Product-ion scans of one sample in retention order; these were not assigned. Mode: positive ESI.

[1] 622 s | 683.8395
81.0292 (36), 87.0422 (27), 99.0798 (41), 117.0889 (64), 157.1224 (28), 175.1295 (36), 186.1219 (26), 247.8290 (43), 248.1660 (25), 267.1753 (31), 325.2175 (31), 344.9036 (26), 365.1330 (36), 366.1410 (30), 371.2428 (29), 389.2511 (34), 409.2656 (44), 438.2898 (72), 438.7924 (21), 439.2014 (27), 447.2920 (59), 467.3097 (42), 495.2662 (53), 496.3271 (32), 505.3357 (71), 525.3525 (36), 551.3235 (23), 563.3730 (45), 607.3902 (27), 621.4208 (47), 663.4550 (69), 664.4569 (62), 679.4608 (100), 680.4650 (47), 680.7204 (22)

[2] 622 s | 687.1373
81.0298 (1), 87.0420 (1), 99.0804 (3), 101.0931 (1), 117.0896 (3), 157.1174 (1), 175.1315 (2), 186.1239 (3), 215.1446 (2), 247.8300 (2), 267.1757 (2), 273.1823 (2), 305.8719 (2), 363.9150 (2), 380.2480 (2), 389.2514 (2), 409.2675 (2), 438.2909 (2), 447.2928 (3), 467.3069 (2), 496.3316 (2), 496.8313 (1), 505.3343 (3), 525.3557 (1), 525.8546 (1), 554.3702 (2), 563.3768 (2), 621.4200 (2), 679.4622 (3), 680.1470 (1), 680.4664 (1), 685.1487 (5), 685.4346 (59), 687.1371 (100)

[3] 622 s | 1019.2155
81.0298 (1), 87.0420 (1), 117.0898 (1), 157.1237 (1), 175.1333 (1), 177.1175 (1), 233.1715 (1), 244.1669 (1), 389.2625 (1), 447.2913 (1), 505.3352 (1), 563.3762 (1), 564.3768 (1), 621.4170 (1), 622.4078 (1), 679.4600 (2), 680.4810 (1), 737.5025 (1), 738.5182 (1), 795.5446 (2), 796.5405 (1), 853.5895 (2), 854.5925 (1), 911.6235 (1), 912.6309 (1), 969.6655 (1), 970.6686 (1), 971.6838 (1), 1015.2022 (1), 1015.7085 (2), 1016.2331 (10), 1016.6415 (1), 1016.7348 (10), 1017.2360 (7), 1017.6833 (10), 1019.2109 (100)

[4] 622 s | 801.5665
81.0291 (20), 87.0422 (26), 115.0731 (20), 117.0873 (43), 175.1371 (18), 233.1705 (19), 267.1718 (18), 389.2559 (19), 409.2599 (26), 496.3295 (44), 505.3394 (25), 525.3455 (34), 554.3729 (48), 563.3661 (23), 583.4030 (17), 679.4647 (18), 680.4683 (23), 737.5068 (22), 738.4963 (24), 786.8686 (18), 795.5471 (29), 797.5886 (18), 799.4760 (25), 799.5855 (29), 799.9124 (28), 801.5638 (100)

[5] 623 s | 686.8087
81.0289 (2), 99.0809 (2), 101.0940 (1), 117.0905 (3), 157.1201 (1), 175.1329 (3), 186.1240 (2), 215.1452 (2), 233.1742 (2), 244.1668 (2), 247.8314 (4), 248.1663 (2), 267.1778 (2), 273.1892 (2), 287.1886 (1), 305.8708 (3), 325.2185 (3), 331.2129 (1), 363.9121 (2), 380.2471 (2), 383.2647 (1), 389.2538 (2), 409.2660 (1), 438.2900 (2), 447.2911 (2), 467.3096 (2), 467.8094 (1), 496.3271 (2), 505.3314 (2), 563.3745 (2), 621.4213 (2), 679.4646 (3), 679.8162 (2), 680.4738 (1), 685.1522 (5), 686.8044 (100)

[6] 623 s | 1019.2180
87.0426 (4), 99.0802 (1), 157.1042 (1), 233.1749 (1), 389.2502 (1), 447.2947 (2), 448.3012 (1), 505.3397 (1), 563.3754 (1), 564.3956 (1), 621.4211 (3), 679.4645 (2), 737.4988 (3), 738.5124 (1), 795.5453 (2), 796.5344 (1), 853.5829 (3), 911.6279 (2), 912.6317 (1), 969.6655 (1), 994.6882 (1), 995.1480 (1), 995.6950 (1), 1015.2209 (2), 1015.6970 (3), 1015.7817 (2), 1016.2369 (12), 1016.3546 (1), 1016.5178 (1), 1016.7383 (11), 1017.0739 (1), 1017.2393 (7), 1017.3244 (1), 1017.4485 (1), 1017.6938 (8), 1019.2130 (100)

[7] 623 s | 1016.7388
87.0423 (8), 101.0944 (7), 115.0739 (6), 117.0877 (20), 175.1352 (8), 233.1739 (6), 329.1877 (6), 371.2449 (6), 389.2555 (12), 447.2865 (8), 505.3356 (20), 563.3719 (11), 621.4163 (20), 622.4283 (6), 679.4642 (16), 680.4656 (8), 737.5027 (19), 738.5133 (6), 795.5477 (21), 853.5794 (17), 909.6177 (5), 911.6212 (16), 912.6436 (7), 913.6210 (6), 969.6722 (13), 970.6699 (9), 994.6899 (5), 995.1802 (6), 995.6912 (5), 1013.2147 (6), 1013.7361 (6), 1014.2545 (9), 1014.7753 (10), 1015.2137 (14), 1016.7359 (100)

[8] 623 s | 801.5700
87.0431 (34), 88.0459 (12), 117.0895 (14), 157.1190 (18), 175.1317 (22), 351.2318 (13), 363.9073 (15), 389.2559 (12), 409.2671 (13), 438.2865 (19), 467.3036 (24), 467.8155 (20), 496.8326 (16), 505.3496 (13), 583.3984 (17), 621.4209 (17), 679.4715 (12), 737.5054 (28), 795.5508 (24), 797.5881 (16), 798.6514 (14), 799.4808 (13), 799.5884 (32), 799.9117 (23), 801.5764 (100)

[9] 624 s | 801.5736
99.0791 (12), 101.0953 (12), 117.0890 (27), 175.1332 (13), 244.1709 (11), 429.2761 (12), 447.2881 (11), 467.3071 (13), 496.8326 (10), 505.3350 (13), 525.3486 (14), 525.8504 (16), 545.3730 (15), 554.3759 (11), 563.3694 (13), 564.3749 (10), 583.3929 (11), 679.4634 (12), 737.5016 (13), 795.5498 (29), 797.5472 (11), 797.5938 (19), 798.5864 (11), 799.5844 (15), 799.9072 (13), 801.5692 (100)

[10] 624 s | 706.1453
87.0428 (6), 175.1308 (3), 244.1645 (5), 258.1620 (4), 302.2123 (3), 365.1347 (100), 366.1392 (26), 370.7238 (3), 486.0062 (3), 495.2675 (4), 639.4977 (5), 641.4304 (3), 669.9563 (3), 686.8018 (33), 687.1429 (17), 687.4710 (16), 703.5228 (6), 703.8192 (16), 704.1633 (4), 704.4722 (11), 704.5087 (13), 704.5657 (4), 704.6237 (4), 706.1450 (56)

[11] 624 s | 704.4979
87.0423 (13), 117.0881 (4), 175.1326 (8), 206.1391 (4), 233.1750 (4), 305.1921 (4), 360.7670 (4), 365.1364 (100), 366.1377 (12), 367.1369 (5), 403.2406 (4), 420.2601 (4), 452.2524 (5), 553.3681 (4), 626.8984 (4), 634.4398 (4), 679.4544 (5), 686.8045 (13), 687.1323 (9), 700.8044 (4), 701.1116 (4), 701.4932 (5), 701.5213 (6), 702.4072 (4), 702.5026 (10)

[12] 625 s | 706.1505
81.0296 (4), 87.0413 (7), 101.0963 (6), 115.0764 (4), 117.0865 (7), 159.1370 (3), 175.1339 (5), 186.1192 (4), 226.9463 (3), 233.1772 (5), 244.1646 (3), 305.1997 (3), 325.2350 (3), 365.1347 (100), 366.1363 (25), 379.7427 (3), 545.3582 (4), 686.8000 (10), 687.1381 (16), 687.4831 (13), 687.8013 (4), 688.1328 (4), 700.9236 (3), 702.5096 (4), 703.5583 (5), 703.8235 (5), 704.1324 (5), 704.1730 (4), 704.4864 (18), 704.5659 (4), 706.1479 (80)

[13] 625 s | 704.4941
87.0418 (5), 108.0913 (4), 233.1791 (6), 244.1623 (5), 248.1653 (5), 271.1511 (5), 286.8645 (5), 326.2127 (5), 365.0919 (10), 365.1358 (100), 366.1394 (15), 408.2598 (6), 503.3176 (4), 505.3559 (6), 686.8047 (16), 687.1299 (5), 689.4124 (4), 701.4706 (8), 701.5201 (8), 702.5115 (5), 702.8251 (4)

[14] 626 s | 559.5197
168.0726 (1), 176.0661 (1), 203.1317 (1), 229.1490 (1), 233.0726 (1), 241.0856 (1), 246.1139 (1), 255.2376 (1), 309.9087 (1), 333.1964 (1), 337.1085 (1), 343.1669 (1), 350.9224 (1), 352.9951 (1), 402.0303 (1), 447.2663 (1), 460.3669 (1), 464.5219 (1), 469.3209 (1), 476.9991 (1), 478.9836 (1), 493.2156 (1), 509.1856 (1), 512.8938 (1), 515.3082 (1), 516.2944 (1), 541.3949 (1), 555.5132 (1), 556.3606 (1), 556.4028 (1), 557.2974 (1), 557.3584 (2), 557.4929 (1), 559.5173 (100)

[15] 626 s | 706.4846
87.0424 (5), 117.0885 (9), 233.1733 (5), 264.1847 (5), 283.2594 (4), 296.1947 (6), 302.7099 (4), 326.2102 (4), 329.1906 (4), 337.1073 (5), 365.1365 (100), 366.1371 (30), 367.1506 (4), 389.2516 (5), 447.2831 (6), 496.3282 (4), 501.3088 (4), 505.3376 (5), 641.4504 (5), 670.5019 (4), 686.8079 (11), 687.1367 (21), 687.4695 (8), 687.8137 (4), 702.9728 (4), 703.5347 (8), 703.5740 (5), 703.8218 (9), 704.1527 (13), 704.4916 (13), 704.8095 (4), 706.4841 (80)

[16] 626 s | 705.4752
81.0292 (6), 101.0761 (4), 117.0897 (8), 159.1397 (4), 186.1245 (9), 244.1603 (5), 248.1640 (4), 258.1645 (6), 273.1976 (4), 284.1990 (4), 287.1928 (6), 291.2206 (5), 365.0787 (5), 365.1365 (100), 366.1444 (12), 389.2485 (4), 430.2886 (4), 445.2690 (4), 466.7993 (4), 545.3616 (4), 632.9160 (4), 686.7974 (16), 687.1316 (12), 687.4747 (4), 702.6266 (6), 703.0127 (4), 703.8215 (10), 705.4726 (88)

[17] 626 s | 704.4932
87.0421 (8), 117.0885 (9), 186.1208 (7), 200.1221 (6), 302.2064 (5), 365.1341 (100), 366.1370 (17), 380.2469 (5), 487.3440 (5), 505.3303 (6), 525.3597 (5), 640.4299 (5), 666.4714 (5), 686.7963 (11), 687.1343 (12), 700.4764 (7), 701.4810 (5), 701.5425 (7), 702.0079 (7), 702.1595 (6), 702.5017 (8), 702.9847 (6), 704.4888 (14)

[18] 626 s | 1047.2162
87.0450 (9), 158.8375 (6), 200.1196 (4), 233.1843 (5), 359.2212 (4), 377.2570 (4), 383.2761 (4), 393.2343 (3), 447.2982 (3), 503.3148 (4), 563.3782 (5), 621.4131 (7), 735.4905 (8), 779.5154 (3), 803.8915 (3), 910.5983 (3), 967.6441 (3), 1017.7011 (5), 1018.1919 (5), 1018.6473 (4), 1018.7114 (10), 1019.2117 (15), 1019.7279 (4), 1020.1968 (5), 1022.6578 (4), 1023.6905 (6), 1024.1956 (9), 1024.7108 (5), 1037.4510 (3), 1039.8192 (5), 1043.7380 (3), 1044.2292 (21), 1044.7291 (26), 1045.2130 (20), 1045.7129 (22), 1047.2079 (100)

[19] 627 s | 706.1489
81.0281 (3), 87.0434 (6), 117.0870 (6), 175.1379 (2), 229.1432 (5), 244.1661 (4), 267.1770 (4), 273.1853 (3), 287.1810 (3), 302.2143 (4), 325.2249 (3), 365.1342 (50), 366.1400 (17), 367.1464 (3), 383.2574 (3), 409.2552 (3), 525.3527 (3), 603.4038 (3), 679.4620 (4), 686.7618 (4), 687.1392 (7), 687.4748 (3), 687.8315 (3), 702.5030 (5), 703.4807 (2), 703.5453 (4), 703.8323 (3), 703.8630 (3), 704.1556 (8), 704.4969 (8), 706.1476 (100)

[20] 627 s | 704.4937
81.0308 (6), 87.0387 (7), 99.0788 (6), 115.0719 (6), 117.0889 (6), 186.1216 (7), 203.1299 (8), 233.1678 (8), 247.8295 (8), 255.1660 (7), 258.1603 (8), 273.1917 (10), 365.1356 (100), 366.1401 (22), 505.3303 (8), 663.4634 (5), 679.4637 (8), 687.1339 (6), 700.9805 (7), 701.3957 (5), 702.4603 (6), 702.5255 (6), 702.6045 (6), 704.4856 (20)

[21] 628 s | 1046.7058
87.0424 (11), 99.0791 (3), 117.0887 (5), 139.0730 (2), 145.0822 (5), 156.0881 (2), 176.1298 (2), 179.9866 (2), 198.1196 (2), 203.1237 (2), 233.1685 (4), 271.2366 (3), 302.2013 (2), 353.2323 (3), 365.3144 (3), 390.2537 (3), 429.2890 (3), 476.3335 (2), 503.3184 (2), 675.4168 (2), 677.8622 (3), 795.5372 (2), 876.5809 (2), 994.6793 (2), 1019.2422 (3), 1019.7421 (3), 1023.6968 (3), 1024.2391 (2), 1024.6937 (4), 1025.2168 (3), 1025.7616 (2), 1026.2144 (2), 1044.1267 (2), 1044.2323 (18), 1044.7290 (14), 1046.7072 (100)

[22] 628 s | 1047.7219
87.0413 (10), 88.0470 (3), 117.0911 (4), 139.0829 (2), 175.1315 (2), 203.1274 (2), 242.1473 (2), 261.1697 (1), 447.2914 (2), 475.2868 (2), 505.3377 (2), 573.3729 (2), 621.4198 (4), 679.4590 (3), 735.4808 (2), 737.4997 (2), 795.5414 (1), 851.5395 (1), 853.6081 (2), 937.6387 (2), 950.6804 (1), 969.6653 (4), 1018.7039 (3), 1022.9042 (2), 1023.7045 (4), 1024.1790 (4), 1024.6993 (3), 1029.6823 (1), 1044.2291 (15), 1044.6322 (2), 1044.7286 (19), 1045.2306 (16), 1045.7620 (11), 1045.9795 (2), 1046.1603 (1), 1047.7152 (100)

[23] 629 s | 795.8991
87.0423 (28), 99.0788 (50), 101.0940 (33), 115.0725 (28), 117.0928 (47), 157.1206 (25), 175.1319 (49), 186.1244 (29), 215.1430 (23), 235.1561 (15), 267.1856 (16), 305.8697 (20), 331.2225 (14), 383.2555 (28), 409.2694 (34), 438.2859 (21), 438.7955 (16), 447.2894 (17), 467.3090 (25), 496.3240 (38), 505.3299 (33), 525.3503 (23), 554.3723 (17), 559.5107 (38), 560.5179 (26), 563.3707 (20), 583.3837 (21), 584.3950 (22), 621.3991 (16), 661.4471 (18), 679.4620 (24), 737.4957 (21), 792.0427 (22), 792.5366 (24), 793.4917 (100), 793.5834 (23)

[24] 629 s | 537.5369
254.2479 (2), 281.2955 (21), 282.2793 (100), 283.2818 (18), 284.2834 (2), 299.3058 (23), 300.3132 (4), 310.3087 (3), 537.5372 (76)

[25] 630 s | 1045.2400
87.0426 (87), 88.0478 (20), 99.0753 (16), 101.0979 (29), 117.0890 (37), 175.1325 (20), 203.1285 (14), 271.1508 (13), 389.2438 (22), 425.3272 (13), 447.2957 (20), 504.3262 (20), 519.9792 (13), 522.8297 (14), 591.4014 (13), 592.3934 (15), 679.4537 (17), 680.4771 (17), 737.5054 (41), 795.5377 (19), 797.5570 (14), 886.5983 (15), 969.6663 (14), 994.6782 (18), 1007.2733 (13), 1023.7063 (34), 1024.2089 (36), 1024.7028 (24), 1037.2524 (17), 1041.7736 (18), 1042.2388 (23), 1042.7334 (15), 1042.7612 (14), 1043.2369 (19), 1043.2775 (20), 1045.2340 (100)

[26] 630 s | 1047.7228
81.0283 (3), 87.0416 (6), 99.0805 (1), 101.0953 (1), 145.0800 (2), 261.1704 (1), 273.2035 (1), 447.2972 (2), 563.3794 (1), 679.4548 (2), 683.4446 (1), 737.5001 (2), 795.5292 (2), 854.5946 (1), 911.6127 (2), 966.6698 (1), 968.7145 (1), 976.2670 (1), 1018.7003 (1), 1023.6907 (4), 1024.2076 (3), 1024.6971 (3), 1038.9148 (1), 1043.6475 (1), 1043.7762 (2), 1044.2310 (14), 1044.6427 (1), 1044.7328 (16), 1045.2456 (23), 1045.6487 (2), 1045.7430 (15), 1045.8433 (1), 1045.9685 (2), 1046.0702 (2), 1046.1685 (2), 1047.7227 (100)

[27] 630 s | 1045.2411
87.0432 (53), 99.0770 (15), 101.0949 (17), 117.0944 (14), 157.1219 (17), 175.1325 (31), 203.1271 (23), 291.1938 (18), 341.1866 (14), 417.2783 (14), 447.2935 (16), 487.3123 (14), 563.3771 (26), 586.7074 (16), 622.4376 (19), 679.4660 (33), 680.4839 (20), 737.5018 (21), 853.5872 (38), 939.6583 (18), 1023.6743 (24), 1024.2020 (26), 1024.6967 (27), 1040.7273 (15), 1041.7607 (24), 1042.7618 (32), 1043.2419 (25), 1045.2537 (100)

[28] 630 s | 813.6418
87.0161 (4), 117.0897 (6), 233.1727 (4), 240.1696 (3), 286.1971 (3), 337.0899 (4), 337.1242 (3), 378.2280 (3), 410.7848 (3), 417.2321 (7), 460.2685 (4), 496.3500 (5), 527.3636 (5), 529.3466 (5), 561.0385 (3), 576.4894 (4), 581.3779 (3), 591.3654 (3), 701.5059 (17), 702.5165 (6), 744.5312 (3), 769.5006 (16), 770.5054 (7), 792.4406 (3), 809.6394 (4), 810.5366 (5), 810.5908 (5), 811.0662 (4), 811.6013 (6), 811.6803 (12), 813.6427 (100)

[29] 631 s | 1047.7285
81.0284 (2), 87.0426 (5), 117.0905 (2), 186.1296 (1), 200.1225 (1), 273.1899 (1), 313.2001 (1), 389.2483 (1), 430.3013 (1), 445.2722 (1), 447.2910 (1), 505.3262 (1), 563.3761 (2), 621.4158 (2), 679.4703 (3), 737.4933 (2), 795.5317 (1), 854.5803 (1), 911.6031 (1), 913.5032 (1), 933.6684 (1), 1023.7085 (2), 1024.1929 (4), 1024.6990 (4), 1025.2144 (1), 1043.2472 (1), 1044.2236 (17), 1044.7323 (19), 1045.2349 (23), 1045.4122 (1), 1045.7463 (12), 1046.1169 (2), 1047.7195 (100)

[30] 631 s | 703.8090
81.0277 (17), 87.0435 (22), 99.0785 (15), 101.0946 (17), 117.0879 (24), 175.1297 (19), 186.1243 (12), 215.1469 (15), 244.1690 (23), 267.1755 (21), 313.2004 (17), 365.1351 (100), 366.1352 (13), 371.2362 (11), 380.2451 (11), 389.2571 (13), 409.7701 (13), 417.2412 (11), 467.3089 (13), 487.3243 (12), 496.3255 (16), 505.3306 (19), 554.3725 (15), 563.3647 (11), 564.3875 (13), 603.4111 (18), 612.4109 (17), 621.4100 (20), 679.4471 (12), 700.4842 (11), 701.5037 (38), 703.8112 (33)

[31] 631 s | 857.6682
101.0686 (4), 158.9655 (3), 204.0658 (4), 209.1181 (2), 243.1588 (3), 283.2654 (3), 325.2194 (4), 325.8815 (2), 409.2662 (2), 467.3020 (3), 496.8581 (3), 554.3761 (3), 597.4238 (2), 598.2118 (3), 661.9195 (3), 699.4529 (3), 737.4941 (4), 802.8928 (5), 803.2182 (9), 803.5555 (9), 803.8796 (8), 804.2319 (3), 817.5802 (3), 853.5176 (5), 853.6003 (11), 854.6292 (6), 855.2844 (3), 855.6024 (10), 855.7632 (4), 857.6649 (100)

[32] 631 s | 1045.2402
81.0295 (24), 87.0410 (48), 200.1272 (12), 269.1744 (13), 331.2151 (11), 399.2353 (12), 445.2734 (14), 505.3280 (28), 548.8776 (11), 563.3716 (26), 621.4227 (17), 679.4505 (17), 706.8113 (16), 737.4965 (28), 795.5461 (23), 796.0943 (11), 853.5949 (15), 911.6445 (13), 912.6145 (11), 912.6619 (11), 969.6713 (19), 1023.6956 (26), 1024.1931 (29), 1040.9425 (12), 1041.7631 (14), 1042.2593 (17), 1043.2263 (11), 1043.2776 (12), 1045.2385 (100)

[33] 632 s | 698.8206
81.0294 (56), 87.0411 (55), 99.0790 (38), 101.0932 (24), 115.0736 (29), 117.0906 (60), 157.1192 (49), 175.1337 (51), 186.1259 (52), 233.1754 (49), 267.1757 (37), 302.2105 (25), 306.2066 (23), 331.2223 (31), 371.2401 (30), 409.2704 (35), 429.2835 (24), 438.2917 (65), 438.7930 (24), 447.2956 (37), 496.3296 (27), 505.3305 (36), 525.8490 (25), 559.5164 (73), 560.5165 (25), 679.4535 (28), 695.2293 (34), 695.4809 (49), 695.6161 (32), 695.7296 (37), 695.9704 (25), 696.1352 (86), 696.4628 (100), 696.7983 (35), 696.9619 (24), 697.1432 (30)

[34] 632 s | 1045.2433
87.0430 (40), 117.0897 (12), 175.1321 (26), 203.1265 (22), 255.1557 (10), 261.1660 (15), 273.1916 (15), 313.1965 (13), 429.2876 (12), 447.2914 (22), 505.3307 (11), 563.3654 (10), 563.9114 (10), 621.4225 (14), 679.4630 (42), 681.4892 (20), 737.5014 (17), 738.5063 (11), 795.5432 (15), 853.5883 (24), 911.6295 (18), 912.6509 (10), 969.6641 (12), 1023.7134 (19), 1024.1992 (27), 1024.7078 (19), 1025.1919 (11), 1037.2441 (11), 1040.4154 (13), 1041.7566 (20), 1042.8015 (16), 1043.2823 (19), 1045.2461 (100)

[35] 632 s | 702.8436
81.0289 (26), 87.0424 (61), 99.0791 (29), 117.0906 (74), 157.1021 (28), 186.1214 (33), 233.1766 (36), 244.1676 (31), 247.8271 (43), 267.1749 (26), 273.1867 (29), 302.2072 (27), 325.2235 (29), 365.1342 (100), 380.2511 (30), 389.2534 (45), 409.2629 (36), 438.2878 (31), 447.2981 (26), 467.3125 (54), 496.3308 (62), 505.3239 (31), 554.3739 (26), 563.3807 (47), 564.3777 (32), 621.4198 (48), 679.4690 (50), 699.4760 (83), 699.9872 (45), 700.4805 (30)

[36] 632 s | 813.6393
87.0422 (12), 99.0789 (5), 101.0675 (5), 117.0898 (6), 145.0913 (4), 186.1210 (4), 283.2589 (19), 284.2681 (12), 337.0963 (5), 501.2621 (4), 526.8074 (3), 684.4578 (4), 701.5075 (13), 703.4928 (4), 706.1430 (6), 706.8152 (3), 743.5784 (6), 745.4312 (4), 747.5830 (4), 769.4961 (5), 772.1566 (5), 777.5250 (4), 795.5918 (3), 809.6229 (7), 810.5734 (8), 810.8652 (4), 811.6133 (15), 811.8976 (6), 812.0614 (8), 813.6394 (100)

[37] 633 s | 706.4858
81.0301 (2), 87.0428 (4), 99.0789 (3), 117.0910 (3), 157.1143 (1), 175.1322 (3), 186.1231 (2), 233.1693 (2), 247.8336 (1), 267.1773 (2), 305.8706 (2), 325.2224 (2), 331.2216 (1), 344.8963 (1), 365.1370 (13), 366.1404 (2), 409.2688 (2), 409.7691 (1), 438.2868 (2), 447.2951 (3), 467.3061 (2), 496.3282 (2), 505.3420 (1), 525.3491 (1), 563.3754 (2), 583.3968 (1), 621.4244 (2), 679.4590 (2), 703.8154 (3), 704.1511 (3), 704.4985 (7), 704.8342 (8), 706.4859 (100)

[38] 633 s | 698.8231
81.0293 (56), 87.0420 (29), 99.0778 (59), 117.0880 (67), 175.1328 (41), 186.1246 (100), 200.1193 (26), 215.1438 (35), 233.1713 (34), 244.1628 (27), 247.8288 (55), 273.1909 (38), 286.8568 (26), 302.2058 (38), 313.2000 (31), 337.1018 (28), 351.2237 (23), 380.2470 (37), 380.7430 (30), 389.2582 (24), 409.2607 (25), 409.7701 (23), 427.2903 (23), 447.2841 (32), 496.3323 (70), 496.8253 (28), 525.3546 (45), 559.5179 (43), 560.5215 (41), 563.3828 (22), 603.1109 (22), 695.4833 (40), 695.7302 (22), 696.1257 (26), 696.4733 (79), 697.1403 (25)

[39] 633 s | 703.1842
81.0310 (30), 87.0431 (66), 101.0942 (31), 117.0896 (54), 175.1323 (26), 215.1443 (35), 233.1720 (26), 244.1643 (21), 247.8360 (22), 267.1767 (30), 325.2205 (32), 365.1338 (100), 371.2422 (23), 389.2534 (38), 409.2650 (37), 409.7718 (22), 438.2879 (29), 447.2944 (49), 467.3102 (48), 505.3356 (32), 525.3520 (23), 554.3641 (24), 563.3760 (40), 583.3884 (23), 621.4283 (33), 679.4687 (22), 680.4612 (28), 699.4919 (33), 699.9805 (41), 701.5230 (28)

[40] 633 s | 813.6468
117.0904 (3), 153.1375 (5), 166.1321 (4), 213.9987 (3), 247.8278 (5), 284.2665 (4), 295.8486 (3), 316.2029 (4), 396.2639 (3), 480.8022 (4), 529.3430 (4), 686.2129 (3), 701.4968 (3), 702.5090 (4), 742.5453 (3), 756.9871 (3), 768.1523 (3), 769.4948 (4), 770.5085 (4), 791.5243 (6), 792.0354 (5), 797.9733 (3), 809.5324 (9), 810.5729 (4), 810.9023 (8), 811.2174 (4), 811.5814 (11), 811.6927 (4), 811.8689 (3), 812.0529 (8), 813.6431 (100)

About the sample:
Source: Homo sapiens
Instrument: maXis
This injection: material: feces
Dataset: Danone fermentation study
Tags: fecal, fermentation, fermented foods
